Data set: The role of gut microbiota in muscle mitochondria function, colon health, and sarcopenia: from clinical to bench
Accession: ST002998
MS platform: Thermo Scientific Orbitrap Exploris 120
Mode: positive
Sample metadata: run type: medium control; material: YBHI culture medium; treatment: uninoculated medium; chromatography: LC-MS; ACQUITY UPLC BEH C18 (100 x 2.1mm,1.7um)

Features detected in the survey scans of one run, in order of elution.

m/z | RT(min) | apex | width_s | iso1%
378.2 | 2.79 | 2.1e6 | 3 | -
482.3 | 2.79 | 1.9e6 | 5 | 25
615.3 | 2.79 | 1.5e6 | 3 | 41
449.2 | 2.79 | 1.5e6 | 9 | -
333.2 | 2.79 | 1.5e6 | 3 | -
173.1 | 2.79 | 1.4e6 | 4 | -
502.3 | 2.79 | 1.3e6 | 4 | -
148.1 | 2.79 | 1.1e6 | 3 | -
514.3 | 2.79 | 8.6e5 | 5 | -
606.3 | 2.79 | 5.9e5 | 3 | -
744.4 | 2.79 | 5.3e5 | 7 | -
485.3 | 2.79 | 4.5e5 | 3 | -
365.1 | 2.79 | 4.0e5 | 3 | -
511.3 | 2.79 | 2.9e5 | 3 | -
736.4 | 2.79 | 2.9e5 | 7 | -
926.5 | 2.80 | 2.2e6 | 3 | 75
751.5 | 2.80 | 2.0e6 | 3 | 40
176.1 | 2.80 | 1.9e6 | 4 | -
669.4 | 2.80 | 1.5e6 | 3 | -
394.2 | 2.80 | 1.4e6 | 3 | -
633.4 | 2.80 | 1.2e6 | 3 | -
499.3 | 2.80 | 1.2e6 | 3 | 40
808.4 | 2.80 | 1.1e6 | 4 | -
948.5 | 2.80 | 9.1e5 | 3 | -
625.4 | 2.80 | 7.5e5 | 3 | -
575.3 | 2.80 | 6.9e5 | 7 | -
180.1 | 2.80 | 5.8e5 | 4 | -
294.1 | 2.80 | 5.8e5 | 3 | -
494.3 | 2.80 | 5.7e5 | 4 | -
758.4 | 2.80 | 5.1e5 | 3 | -
462.3 | 2.80 | 4.8e5 | 3 | -
408.2 | 2.80 | 3.3e5 | 11 | -
1059.6 | 2.81 | 2.2e6 | 4 | 67
568.3 | 2.81 | 2.0e6 | 4 | 32
319.1 | 2.81 | 6.9e5 | 3 | -
292.2 | 2.81 | 4.7e5 | 4 | -
129.1 | 2.81 | 4.0e5 | 4 | -
914.5 | 2.81 | 3.9e5 | 3 | -
194.2 | 2.82 | 3.7e6 | 5 | -
589.3 | 2.82 | 3.5e6 | 3 | 25
283.1 | 2.82 | 2.9e6 | 3 | -
326.2 | 2.82 | 2.2e6 | 5 | -
70.1 | 2.82 | 1.8e6 | 9 | -
112.1 | 2.82 | 1.6e6 | 12 | -
177.1 | 2.82 | 1.5e6 | 3 | -
200.2 | 2.82 | 1.3e6 | 22 | -
407.2 | 2.82 | 4.2e5 | 5 | -
363.2 | 2.82 | 4.0e5 | 10 | -
303.1 | 2.83 | 3.8e6 | 5 | -
547.3 | 2.83 | 3.4e6 | 5 | -
588.3 | 2.83 | 2.9e6 | 4 | -
746.5 | 2.83 | 2.2e6 | 5 | 46
212.1 | 2.83 | 2.1e6 | 3 | -
461.3 | 2.83 | 1.8e6 | 5 | -
859.5 | 2.83 | 1.0e6 | 3 | -
755.5 | 2.83 | 8.9e5 | 3 | -
904.5 | 2.83 | 6.3e5 | 3 | -
409.2 | 2.83 | 3.6e5 | 5 | -
759.4 | 2.83 | 3.5e5 | 5 | -
710.5 | 2.84 | 3.4e6 | 3 | -
74.9 | 2.84 | 3.0e6 | 4 | -
1181.7 | 2.84 | 2.5e6 | 3 | 68
489.3 | 2.84 | 2.3e6 | 7 | -
326.7 | 2.84 | 1.7e6 | 3 | -
359.2 | 2.84 | 1.5e6 | 6 | -
728.4 | 2.84 | 1.3e6 | 3 | 43
273.1 | 2.84 | 1.2e6 | 8 | -
930.5 | 2.84 | 1.2e6 | 5 | -
760.5 | 2.84 | 1.1e6 | 3 | -
478.3 | 2.84 | 1.1e6 | 7 | -
312.2 | 2.84 | 1.0e6 | 4 | -
75.0 | 2.84 | 9.2e5 | 5 | -
185.1 | 2.84 | 8.8e5 | 4 | -
444.2 | 2.84 | 8.7e5 | 8 | -
961.6 | 2.84 | 7.0e5 | 3 | -
225.1 | 2.84 | 6.7e5 | 8 | -
307.0 | 2.84 | 6.3e5 | 4 | -
564.3 | 2.84 | 4.4e5 | 5 | -
163.1 | 2.84 | 4.1e5 | 5 | -
898.5 | 2.84 | 3.8e5 | 3 | -
472.3 | 2.86 | 3.4e6 | 3 | 21
414.2 | 2.86 | 1.1e6 | 3 | -
324.1 | 2.86 | 9.7e5 | 7 | -
440.2 | 2.86 | 9.2e5 | 5 | -
285.2 | 2.86 | 7.8e5 | 5 | -
571.3 | 2.86 | 7.1e5 | 5 | -
302.2 | 2.86 | 6.9e5 | 6 | -
76.7 | 2.86 | 4.8e5 | 3 | -
866.5 | 2.86 | 3.7e5 | 6 | -
102.1 | 2.87 | 2.0e6 | 5 | -
435.2 | 2.87 | 1.1e6 | 5 | -
89.5 | 2.87 | 9.9e5 | 4 | -
880.5 | 2.87 | 7.5e5 | 3 | 44
827.4 | 2.88 | 3.1e6 | 3 | 51
208.2 | 2.88 | 2.8e6 | 5 | 18
401.3 | 2.88 | 2.6e6 | 4 | -
417.2 | 2.88 | 2.0e6 | 3 | 16
546.3 | 2.88 | 1.5e6 | 4 | -
541.3 | 2.88 | 1.2e6 | 6 | -
843.3 | 2.88 | 8.5e5 | 2 | 43
199.1 | 2.88 | 5.0e5 | 15 | -
342.2 | 2.88 | 4.7e5 | 3 | -
612.4 | 2.88 | 3.8e5 | 11 | -
559.3 | 2.88 | 3.8e5 | 4 | -
558.2 | 2.88 | 2.7e5 | 4 | -
272.2 | 2.89 | 2.0e6 | 4 | -
427.2 | 2.89 | 1.7e6 | 4 | 20
267.1 | 2.89 | 1.7e6 | 5 | -
776.5 | 2.89 | 1.1e6 | 3 | -
350.1 | 2.89 | 4.5e5 | 3 | -
288.2 | 2.90 | 1.5e6 | 4 | -
171.1 | 2.90 | 1.4e6 | 6 | -
598.3 | 2.90 | 1.3e6 | 3 | -
421.3 | 2.90 | 1.2e6 | 3 | -
441.2 | 2.90 | 1.1e6 | 3 | -
430.3 | 2.90 | 8.6e5 | 5 | -
713.4 | 2.90 | 7.5e5 | 3 | -
693.4 | 2.90 | 5.7e5 | 3 | -
623.3 | 2.90 | 5.5e5 | 3 | -
372.2 | 2.90 | 4.3e5 | 3 | -
162.1 | 2.90 | 2.6e5 | 8 | -
269.1 | 2.91 | 3.2e6 | 3 | -
72.1 | 2.91 | 3.2e6 | 3 | -
714.4 | 2.91 | 2.1e6 | 3 | 41
143.1 | 2.91 | 2.1e6 | 6 | -
464.2 | 2.91 | 2.1e6 | 7 | -
433.2 | 2.91 | 1.7e6 | 3 | -
213.1 | 2.91 | 1.5e6 | 4 | -
670.4 | 2.91 | 1.3e6 | 4 | -
233.2 | 2.91 | 1.2e6 | 3 | -
468.3 | 2.91 | 1.1e6 | 4 | -
1138.5 | 2.91 | 1.1e6 | 5 | 62
211.1 | 2.91 | 9.5e5 | 4 | -
540.3 | 2.91 | 9.2e5 | 3 | -
446.3 | 2.91 | 8.9e5 | 11 | -
526.3 | 2.91 | 8.2e5 | 3 | -
501.3 | 2.91 | 8.2e5 | 3 | -
405.2 | 2.91 | 6.5e5 | 5 | -
518.8 | 2.91 | 6.5e5 | 5 | -
656.4 | 2.91 | 6.4e5 | 4 | 34
661.9 | 2.91 | 6.1e5 | 3 | -
353.2 | 2.91 | 5.6e5 | 4 | -
852.5 | 2.91 | 5.3e5 | 9 | 53
551.3 | 2.91 | 4.9e5 | 3 | -
662.4 | 2.91 | 4.8e5 | 3 | -
293.2 | 2.91 | 4.7e5 | 5 | -
142.0 | 2.91 | 3.0e5 | 3 | -
116.1 | 2.92 | 2.4e6 | 4 | -
122.3 | 2.92 | 1.2e6 | 3 | -
561.8 | 2.92 | 1.1e6 | 4 | -
625.4 | 2.92 | 9.4e5 | 3 | 64
122.4 | 2.92 | 7.0e5 | 3 | -
294.1 | 2.92 | 5.8e5 | 3 | -
129.1 | 2.92 | 3.2e5 | 5 | -
587.3 | 2.93 | 3.0e6 | 5 | -
723.4 | 2.93 | 2.1e6 | 3 | 50
510.3 | 2.93 | 1.0e6 | 4 | 36
315.2 | 2.93 | 1.0e6 | 4 | -
460.3 | 2.93 | 8.1e5 | 6 | -
609.3 | 2.93 | 6.9e5 | 4 | -
321.2 | 2.93 | 6.8e5 | 5 | -
745.4 | 2.93 | 6.4e5 | 3 | -
349.2 | 2.93 | 5.3e5 | 4 | -
240.1 | 2.93 | 5.1e5 | 7 | -
335.2 | 2.93 | 4.4e5 | 3 | -
348.1 | 2.93 | 4.2e5 | 5 | -
512.3 | 2.93 | 3.7e5 | 6 | -
585.3 | 2.93 | 3.6e5 | 11 | -
862.5 | 2.93 | 3.6e5 | 7 | -
170.1 | 2.93 | 2.4e5 | 6 | -
474.3 | 2.94 | 2.7e6 | 3 | -
298.1 | 2.94 | 1.7e6 | 3 | 19
202.1 | 2.94 | 1.6e6 | 5 | -
212.1 | 2.94 | 1.6e6 | 3 | -
407.3 | 2.94 | 1.4e6 | 4 | -
492.3 | 2.94 | 1.1e6 | 7 | -
375.2 | 2.94 | 6.5e5 | 11 | -
419.2 | 2.94 | 6.4e5 | 3 | -
336.2 | 2.94 | 5.4e5 | 4 | -
580.3 | 2.94 | 5.0e5 | 6 | -
504.3 | 2.94 | 4.9e5 | 3 | -
987.5 | 2.94 | 3.8e5 | 7 | -
508.3 | 2.94 | 3.7e5 | 7 | -
644.4 | 2.94 | 2.9e5 | 5 | -
155.1 | 2.94 | 2.5e5 | 5 | -
210.1 | 2.94 | 2.3e5 | 4 | -
127.1 | 2.94 | 2.3e5 | 5 | -
380.2 | 2.95 | 3.5e6 | 4 | -
275.1 | 2.95 | 1.7e6 | 4 | -
549.3 | 2.95 | 1.1e6 | 3 | -
224.2 | 2.95 | 9.1e5 | 4 | -
649.3 | 2.95 | 4.3e5 | 6 | -
238.2 | 2.97 | 2.9e6 | 3 | -
373.3 | 2.97 | 1.9e6 | 3 | -
435.2 | 2.97 | 1.7e6 | 3 | 29
343.2 | 2.97 | 1.1e6 | 3 | 14
505.3 | 2.97 | 1.1e6 | 3 | 32
785.4 | 2.97 | 9.8e5 | 3 | -
545.3 | 2.97 | 9.4e5 | 7 | -
763.4 | 2.97 | 9.1e5 | 3 | -
218.1 | 2.97 | 8.5e5 | 3 | -
181.1 | 2.97 | 6.9e5 | 5 | -
312.2 | 2.97 | 6.5e5 | 4 | -
424.2 | 2.97 | 5.4e5 | 4 | -
566.3 | 2.97 | 5.2e5 | 7 | -
822.5 | 2.97 | 5.0e5 | 4 | 49
500.3 | 2.97 | 4.5e5 | 4 | -
445.2 | 2.97 | 4.4e5 | 3 | -
630.3 | 2.97 | 3.9e5 | 6 | -
382.2 | 2.97 | 3.7e5 | 6 | -
74.1 | 2.97 | 2.5e5 | 5 | -
610.3 | 2.97 | 2.4e5 | 4 | -
965.6 | 2.98 | 2.8e6 | 9 | 44
126.0 | 2.98 | 2.7e6 | 3 | -
227.1 | 2.98 | 2.0e6 | 3 | -
554.3 | 2.98 | 1.9e6 | 8 | 19
318.2 | 2.98 | 1.8e6 | 5 | -
787.4 | 2.98 | 1.8e6 | 3 | 41
491.3 | 2.98 | 1.7e6 | 5 | -
391.2 | 2.98 | 1.6e6 | 11 | -
676.4 | 2.98 | 1.5e6 | 3 | 33
431.2 | 2.98 | 1.5e6 | 3 | 19
408.2 | 2.98 | 1.3e6 | 3 | -
395.2 | 2.98 | 1.3e6 | 4 | -
550.3 | 2.98 | 1.2e6 | 3 | -
535.3 | 2.98 | 1.1e6 | 3 | -
197.1 | 2.98 | 9.8e5 | 3 | -
157.1 | 2.98 | 9.1e5 | 3 | -
514.3 | 2.98 | 8.3e5 | 5 | -
303.1 | 2.98 | 8.0e5 | 5 | -
906.5 | 2.98 | 6.1e5 | 3 | 41
383.2 | 2.98 | 4.9e5 | 3 | -
539.3 | 2.98 | 4.8e5 | 8 | -
809.4 | 2.98 | 4.5e5 | 3 | -
141.1 | 2.98 | 3.8e5 | 7 | -
500.8 | 2.98 | 3.4e5 | 3 | -
244.1 | 2.98 | 3.3e5 | 6 | -
447.3 | 2.98 | 3.1e5 | 4 | -
201.1 | 2.99 | 2.9e6 | 4 | -
278.1 | 2.99 | 2.7e6 | 3 | -
345.2 | 2.99 | 5.7e5 | 4 | -
616.3 | 2.99 | 5.1e5 | 6 | -
264.1 | 3.00 | 3.0e6 | 3 | -
775.4 | 3.00 | 1.6e6 | 5 | 44
187.1 | 3.00 | 1.1e6 | 7 | -
864.5 | 3.00 | 5.9e5 | 4 | 68
807.5 | 3.00 | 4.9e5 | 3 | -
159.1 | 3.00 | 4.1e5 | 3 | -
251.1 | 3.01 | 3.5e6 | 3 | -
268.1 | 3.01 | 2.4e6 | 5 | -
709.4 | 3.01 | 2.2e6 | 3 | 42
388.2 | 3.01 | 2.0e6 | 3 | -
513.3 | 3.01 | 1.6e6 | 3 | -
692.3 | 3.01 | 1.4e6 | 4 | 47
483.3 | 3.01 | 1.3e6 | 3 | -
148.1 | 3.01 | 1.2e6 | 3 | -
300.2 | 3.01 | 1.2e6 | 5 | 18
347.2 | 3.01 | 9.6e5 | 6 | -
223.1 | 3.01 | 8.6e5 | 4 | -
937.5 | 3.01 | 7.4e5 | 3 | 50
234.1 | 3.01 | 7.2e5 | 3 | -
169.1 | 3.01 | 7.0e5 | 5 | -
751.4 | 3.01 | 5.8e5 | 3 | -
374.2 | 3.01 | 5.8e5 | 5 | -
941.6 | 3.01 | 4.6e5 | 3 | -
651.3 | 3.01 | 2.7e5 | 4 | -
365.2 | 3.02 | 2.2e6 | 5 | -
728.3 | 3.02 | 2.2e6 | 3 | -
850.4 | 3.02 | 2.1e6 | 3 | 45
745.4 | 3.02 | 2.0e6 | 3 | -
557.3 | 3.02 | 1.5e6 | 5 | -
639.3 | 3.02 | 1.4e6 | 3 | 27
378.2 | 3.02 | 1.4e6 | 3 | -
357.2 | 3.02 | 1.3e6 | 8 | -
634.4 | 3.02 | 9.9e5 | 2 | -
752.4 | 3.02 | 9.3e5 | 2 | -
433.2 | 3.02 | 9.3e5 | 5 | -
361.2 | 3.02 | 8.6e5 | 5 | -
475.3 | 3.02 | 7.7e5 | 3 | -
559.3 | 3.02 | 7.6e5 | 3 | -
527.3 | 3.02 | 7.5e5 | 5 | -
543.3 | 3.02 | 5.0e5 | 3 | -
967.6 | 3.02 | 5.0e5 | 5 | -
452.2 | 3.02 | 4.6e5 | 4 | -
173.1 | 3.02 | 4.2e5 | 5 | -
791.4 | 3.02 | 3.5e5 | 4 | -
877.4 | 3.02 | 3.2e5 | 5 | -
878.5 | 3.02 | 3.2e5 | 6 | -
429.2 | 3.02 | 3.1e5 | 9 | -
387.2 | 3.03 | 3.8e6 | 5 | -
195.1 | 3.03 | 2.6e6 | 3 | -
720.4 | 3.03 | 2.6e6 | 3 | 40
328.1 | 3.03 | 2.1e6 | 3 | -
741.4 | 3.03 | 1.7e6 | 4 | 45
1001.5 | 3.03 | 1.5e6 | 3 | 51
331.2 | 3.03 | 1.5e6 | 3 | -
401.3 | 3.03 | 1.2e6 | 4 | -
351.2 | 3.03 | 1.2e6 | 5 | -
409.2 | 3.03 | 9.2e5 | 3 | -
584.3 | 3.03 | 8.6e5 | 3 | -
810.5 | 3.03 | 8.1e5 | 6 | -
524.3 | 3.03 | 7.7e5 | 4 | -
546.3 | 3.03 | 7.6e5 | 3 | -
905.5 | 3.03 | 7.4e5 | 3 | -
712.4 | 3.03 | 6.8e5 | 5 | -
810.0 | 3.03 | 6.7e5 | 7 | -
800.5 | 3.03 | 6.5e5 | 3 | -
413.3 | 3.03 | 4.1e5 | 4 | -
499.3 | 3.03 | 4.0e5 | 4 | -
498.3 | 3.03 | 3.8e5 | 7 | -
371.2 | 3.04 | 3.9e6 | 4 | 20
425.2 | 3.04 | 3.1e6 | 2 | -
744.3 | 3.04 | 2.5e6 | 3 | -
265.1 | 3.04 | 2.4e6 | 2 | -
404.1 | 3.04 | 2.0e6 | 3 | -
453.3 | 3.04 | 1.4e6 | 3 | -
147.0 | 3.04 | 1.4e6 | 3 | -
123.0 | 3.04 | 1.3e6 | 3 | -
342.2 | 3.04 | 9.7e5 | 2 | -
655.3 | 3.04 | 9.6e5 | 4 | -
635.3 | 3.04 | 8.0e5 | 4 | -
381.2 | 3.04 | 6.1e5 | 9 | -
344.1 | 3.04 | 5.7e5 | 3 | -
281.1 | 3.04 | 5.7e5 | 3 | -
484.3 | 3.04 | 2.9e5 | 5 | -
892.4 | 3.04 | 2.8e5 | 3 | -
245.1 | 3.05 | 3.8e6 | 3 | -
348.1 | 3.05 | 2.9e6 | 2 | -
144.1 | 3.05 | 2.5e6 | 3 | -
284.1 | 3.05 | 1.8e6 | 3 | -
228.2 | 3.05 | 1.3e6 | 3 | -
230.2 | 3.05 | 8.9e5 | 3 | -
488.3 | 3.05 | 8.1e5 | 4 | -
739.4 | 3.05 | 7.1e5 | 3 | -
673.3 | 3.05 | 6.7e5 | 4 | -
186.1 | 3.05 | 6.5e5 | 23 | -
777.4 | 3.05 | 6.5e5 | 3 | -
128.1 | 3.05 | 5.7e5 | 13 | -
607.4 | 3.05 | 3.4e5 | 3 | -
394.2 | 3.05 | 3.2e5 | 5 | -
614.3 | 3.06 | 2.6e6 | 4 | -
292.0 | 3.06 | 1.8e6 | 7 | -
774.3 | 3.06 | 5.3e5 | 3 | -
477.2 | 3.06 | 2.8e5 | 3 | -
358.2 | 3.07 | 3.3e6 | 3 | -
258.0 | 3.07 | 2.4e6 | 3 | -
303.9 | 3.07 | 1.6e6 | 2 | 10
146.1 | 3.07 | 1.6e6 | 4 | -
962.5 | 3.07 | 3.2e5 | 3 | -
652.3 | 3.09 | 2.3e6 | 3 | -
396.2 | 3.09 | 1.9e6 | 3 | -
750.2 | 3.09 | 1.4e6 | 3 | 36
434.0 | 3.09 | 1.1e6 | 5 | -
848.2 | 3.09 | 8.6e5 | 3 | -
472.2 | 3.09 | 7.1e5 | 6 | -
257.0 | 3.09 | 5.5e5 | 5 | -
695.9 | 3.09 | 5.2e5 | 3 | -
752.2 | 3.09 | 4.2e5 | 3 | -
404.0 | 3.09 | 3.4e5 | 5 | -
277.9 | 3.09 | 3.1e5 | 5 | -
793.8 | 3.09 | 3.1e5 | 3 | -
202.0 | 3.09 | 2.8e5 | 4 | -
500.1 | 3.09 | 2.6e5 | 3 | -
251.0 | 3.10 | 3.6e6 | 3 | -
175.1 | 3.10 | 2.4e6 | 3 | -
349.0 | 3.10 | 1.9e6 | 3 | -
307.1 | 3.10 | 1.4e6 | 7 | -
246.1 | 3.10 | 1.1e6 | 3 | -
322.1 | 3.10 | 7.3e5 | 3 | -
766.7 | 3.10 | 6.5e5 | 3 | -
405.0 | 3.10 | 5.8e5 | 2 | -
544.9 | 3.10 | 5.2e5 | 3 | -
447.0 | 3.10 | 4.5e5 | 4 | -
667.1 | 3.10 | 3.2e5 | 4 | -
420.0 | 3.10 | 2.7e5 | 4 | -
238.9 | 3.11 | 8.1e5 | 5 | -
393.1 | 3.11 | 2.3e5 | 5 | -
822.8 | 3.12 | 3.6e6 | 3 | 24
683.9 | 3.12 | 3.3e6 | 3 | -
585.9 | 3.12 | 2.6e6 | 3 | 15
779.8 | 3.12 | 2.4e6 | 3 | -
824.8 | 3.12 | 2.4e6 | 3 | -
838.4 | 3.12 | 2.3e6 | 3 | 48
920.8 | 3.12 | 1.9e6 | 3 | 26
336.9 | 3.12 | 1.9e6 | 5 | -
922.8 | 3.12 | 1.7e6 | 3 | -
487.9 | 3.12 | 1.6e6 | 3 | 27
781.8 | 3.12 | 1.5e6 | 3 | -
877.8 | 3.12 | 1.5e6 | 3 | -
914.4 | 3.12 | 1.3e6 | 3 | 40
736.9 | 3.12 | 9.6e5 | 3 | -
879.8 | 3.12 | 9.2e5 | 3 | -
1018.7 | 3.12 | 8.2e5 | 3 | -
434.9 | 3.12 | 7.7e5 | 4 | -
826.8 | 3.12 | 7.7e5 | 3 | -
685.9 | 3.12 | 7.6e5 | 2 | -
1020.7 | 3.12 | 7.6e5 | 3 | -
638.9 | 3.12 | 7.5e5 | 4 | -
443.0 | 3.12 | 6.5e5 | 3 | 19
975.8 | 3.12 | 6.4e5 | 3 | -
